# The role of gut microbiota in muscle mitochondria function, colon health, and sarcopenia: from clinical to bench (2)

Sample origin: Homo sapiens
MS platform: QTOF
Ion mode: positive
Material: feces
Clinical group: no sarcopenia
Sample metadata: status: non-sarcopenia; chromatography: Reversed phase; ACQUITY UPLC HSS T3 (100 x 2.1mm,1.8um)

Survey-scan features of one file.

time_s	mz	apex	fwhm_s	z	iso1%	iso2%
653	435.289	8.6e2	3	-	-	-
653	181.123	5.1e2	2	-	-	-
654	618.426	4.0e2	7	-	-	-
654	615.403	3.8e2	4	-	-	-
654	619.432	2.8e2	3	-	-	-
654	613.181	3.5e2	7	-	-	-
656	548.300	6.3e2	3	-	-	-
656	415.319	2.9e2	2	-	-	-
657	107.967	3.5e2	10	-	-	-
657	205.143	4.7e2	24	-	-	-
657	314.305	3.3e2	2	-	-	-
658	281.247	2.7e2	4	-	-	-
658	428.315	7.9e2	4	-	-	-
659	637.304	7.4e2	2	-	-	-
659	311.257	4.9e2	4	-	-	-
659	279.232	4.4e2	5	-	-	-
659	457.350	3.3e2	2	-	-	-
660	340.321	5.7e2	8	-	-	-
660	445.367	5.4e2	23	-	-	-
660	659.286	5.4e2	2	-	-	-
660	447.346	3.1e2	3	-	-	-
660	130.159	4.3e2	28	-	-	-
661	413.340	6.8e2	4	-	-	-
661	485.359	2.8e2	5	-	-	-
662	435.289	7.8e2	3	-	-	-
662	597.448	4.5e2	17	-	-	-
662	94.041	4.3e2	72	-	-	-
662	471.343	3.8e2	2	-	-	-
662	616.409	3.7e2	5	-	-	-
662	599.409	9.4e2	3	-	-	-
662	685.436	3.2e2	4	-	-	-
662	455.313	2.7e2	4	-	-	-
663	548.241	4.1e2	2	-	-	-
663	531.386	3.7e2	4	-	-	-
663	357.300	8.3e2	4	-	-	-
663	339.289	5.3e2	4	-	-	-
664	499.339	7.2e2	5	-	-	-
666	429.334	5.9e2	8	-	-	-
666	535.303	4.7e2	2	-	-	-
666	513.320	4.2e2	2	-	-	-
666	512.414	3.1e2	6	-	-	-
666	628.498	1.0e3	9	-	-	-
666	482.405	8.6e2	8	-	-	-
666	423.361	7.5e2	3	-	-	-
666	459.346	6.0e2	5	-	-	-
666	424.364	4.9e2	3	-	-	-
666	427.357	4.3e2	20	-	-	-
666	394.352	3.9e2	6	-	-	-
666	600.467	3.3e2	4	-	-	-
667	716.549	3.2e2	4	-	-	-
667	556.441	3.1e2	7	-	-	-
667	425.376	3.0e2	3	-	-	-
667	571.461	2.3e2	3	-	-	-
668	347.316	6.4e2	3	-	-	-
668	672.524	5.8e2	8	-	-	-
668	435.289	4.4e2	5	-	-	-
668	441.372	3.3e2	5	-	-	-
668	658.509	2.8e2	8	-	-	-
668	575.466	2.7e2	7	-	-	-
669	181.123	4.4e2	3	-	-	-
669	227.125	4.7e2	4	-	-	-
670	599.486	5.8e2	3	-	-	-
670	563.264	5.6e2	3	-	-	-
670	621.468	6.1e2	2	-	-	-
671	297.279	9.8e2	4	-	-	-
671	468.389	3.0e2	6	-	-	-
671	685.435	3.5e2	6	-	-	-
671	633.456	2.4e2	4	-	-	-
672	502.380	2.3e2	4	-	-	-
672	477.393	3.2e2	3	-	-	-
673	499.375	4.2e2	3	-	-	-
673	501.376	9.0e2	10	-	-	-
673	589.429	4.4e2	7	-	-	-
674	608.285	1.0e3	3	1	39	-
674	553.279	5.6e2	3	-	-	-
674	545.401	4.7e2	11	-	-	-
674	552.271	4.1e2	2	-	-	-
674	569.275	3.6e2	2	-	-	-
675	483.380	3.5e2	4	-	-	-
676	658.508	3.0e2	7	-	-	-
676	468.389	3.0e2	3	-	-	-
677	87.044	4.1e2	5	-	-	-
677	394.352	3.7e2	5	-	-	-
677	413.324	9.4e2	6	-	-	-
677	429.335	5.8e2	9	-	-	-
677	185.115	5.5e2	6	-	-	-
677	195.123	3.8e2	7	-	-	-
677	512.415	3.2e2	8	-	-	-
677	364.342	3.2e2	5	-	-	-
677	529.889	2.4e2	4	-	-	-
678	613.181	4.3e2	4	-	-	-
678	151.096	3.7e2	5	-	-	-
678	239.149	3.4e2	4	-	-	-
678	409.372	4.3e2	9	-	-	-
679	107.967	3.5e2	3	-	-	-
680	313.273	3.7e2	3	-	-	-
680	556.441	2.6e2	6	-	-	-
680	119.085	3.3e2	4	-	-	-
680	335.255	3.2e2	3	-	-	-
681	369.314	9.4e2	4	-	-	-
681	149.132	5.3e2	4	-	-	-
681	95.085	4.3e2	5	-	-	-
681	271.242	4.1e2	3	-	-	-
681	109.101	8.8e2	5	-	-	-
681	123.117	6.7e2	4	-	-	-
681	189.164	5.9e2	4	-	-	-
681	81.070	5.0e2	4	-	-	-
681	105.070	4.8e2	3	-	-	-
681	163.148	4.1e2	2	-	-	-
681	929.719	3.9e2	2	-	-	-
681	466.404	3.6e2	4	-	-	-
681	107.085	3.3e2	2	-	-	-
682	943.769	6.3e2	2	1	63	-
682	135.117	3.9e2	3	-	-	-
682	161.132	2.8e2	2	-	-	-
685	591.259	4.8e2	2	-	-	-
686	394.353	3.1e2	8	-	-	-
686	185.115	9.3e2	7	-	-	-
686	107.967	3.3e2	11	-	-	-
687	87.044	4.5e2	6	-	-	-
688	612.181	1.1e3	10	1	36	-
688	556.440	2.8e2	3	-	-	-
690	455.312	3.3e2	7	-	-	-
690	512.415	3.0e2	10	-	-	-
691	663.453	7.1e2	13	-	-	-
691	658.509	3.1e2	15	-	-	-
691	158.964	2.8e2	5	-	-	-
693	455.328	1.0e3	3	-	-	-
693	661.443	5.0e2	3	-	-	-
693	603.440	3.5e2	3	-	-	-
693	399.309	3.4e2	7	-	-	-
694	443.388	1.0e3	4	1	32	-
694	147.116	4.0e2	3	-	-	-
694	228.195	2.7e2	2	-	-	-
694	217.196	3.8e2	3	-	-	-
695	407.367	6.8e2	4	-	-	-
695	921.788	4.6e2	2	-	-	-
695	529.889	3.5e2	13	-	-	-
696	455.313	9.7e2	3	1	28	-
696	415.320	7.1e2	4	-	-	-
696	94.041	3.4e2	23	-	-	-
697	227.126	9.7e2	3	-	-	-
697	612.182	9.7e2	5	1	45	-
697	185.115	5.8e2	3	-	-	-
697	396.346	4.2e2	5	-	-	-
698	423.362	9.5e2	2	1	37	-
698	430.331	4.2e2	9	-	-	-
699	647.484	5.2e2	3	-	-	-
701	351.214	2.7e2	5	-	-	-
702	383.313	7.8e2	4	-	-	-
702	399.307	3.3e2	14	-	-	-
702	689.494	1.1e3	6	1	40	-
702	413.323	4.2e2	13	-	-	-
702	501.373	4.0e2	10	-	-	-
702	686.438	3.8e2	6	-	-	-
703	538.385	3.9e2	3	-	-	-
703	613.442	3.3e2	7	-	-	-
704	531.387	4.1e2	7	-	-	-
704	455.312	2.7e2	2	-	-	-
704	685.434	7.6e2	13	-	-	-
704	443.335	5.9e2	37	-	-	-
705	587.228	6.1e2	4	-	-	-
705	107.967	3.0e2	4	-	-	-
706	429.335	1.1e3	2	-	-	-
706	529.889	3.0e2	4	-	-	-
708	593.273	5.3e2	4	-	-	-
708	393.297	3.2e2	3	-	-	-
708	130.108	2.8e2	6	-	-	-
709	483.343	4.1e2	4	-	-	-
711	445.367	4.0e2	5	-	-	-
711	490.388	2.8e2	2	-	-	-
712	482.405	3.9e2	19	-	-	-
712	427.356	3.3e2	4	-	-	-
713	612.181	6.7e2	14	1	45	-
713	600.416	3.8e2	4	-	-	-
713	438.379	3.2e2	4	-	-	-
713	540.447	3.0e2	3	-	-	-
714	87.044	3.3e2	3	-	-	-
715	570.456	3.9e2	17	-	-	-
715	496.420	3.3e2	9	-	-	-
715	470.332	4.1e2	12	-	-	-
716	611.184	1.0e3	12	-	-	-
716	614.482	3.3e2	22	-	-	-
717	429.335	1.0e3	8	-	-	-
718	457.349	2.5e2	5	-	-	-
722	130.159	4.6e2	36	-	-	-
723	584.422	1.1e3	3	-	-	-
723	570.916	7.1e2	4	-	-	-
723	600.415	4.5e2	4	-	-	-
723	399.307	2.6e2	3	-	-	-
724	158.964	3.6e2	27	-	-	-
724	487.360	4.6e2	6	-	-	-
724	229.141	3.8e2	2	-	-	-
725	184.889	4.4e2	2	-	-	-
725	327.227	3.1e2	3	-	-	-
726	491.233	5.1e2	2	-	-	-
726	631.113	3.4e2	2	-	-	-
728	278.955	8.1e2	2	-	-	-
728	436.943	6.3e2	3	-	-	-
728	282.014	1.0e3	3	-	-	-
